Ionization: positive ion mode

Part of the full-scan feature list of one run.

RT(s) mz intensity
954 645.624 2.9e1
954 217.111 1.3e1
954 540.440 1.2e1
954 690.685 3.6e1
954 532.481 2.5e1
954 643.601 2.2e1
954 528.415 2.0e1
954 507.474 1.8e1
954 544.497 1.7e1
955 579.570 4.8e1
955 644.605 4.0e1
955 623.635 3.4e1
955 539.545 3.0e1
955 672.641 2.7e1
955 484.496 2.2e1
955 509.489 2.0e1
955 112.090 1.7e1
955 472.492 1.5e1
955 141.984 4.4e1
955 646.637 4.3e1
955 581.593 3.9e1
955 575.526 2.4e1
955 573.512 2.3e1
955 699.659 1.7e1
956 634.624 5.8e1
956 636.638 5.5e1
956 524.518 4.7e1
956 609.625 3.4e1
956 670.638 2.8e1
956 525.528 2.7e1
956 545.487 1.4e1
956 540.551 4.9e1
956 692.701 3.9e1
956 631.593 2.9e1
956 586.544 2.9e1
956 546.502 2.8e1
956 612.534 2.7e1
956 611.640 2.0e1
956 708.731 1.9e1
956 470.487 1.5e1
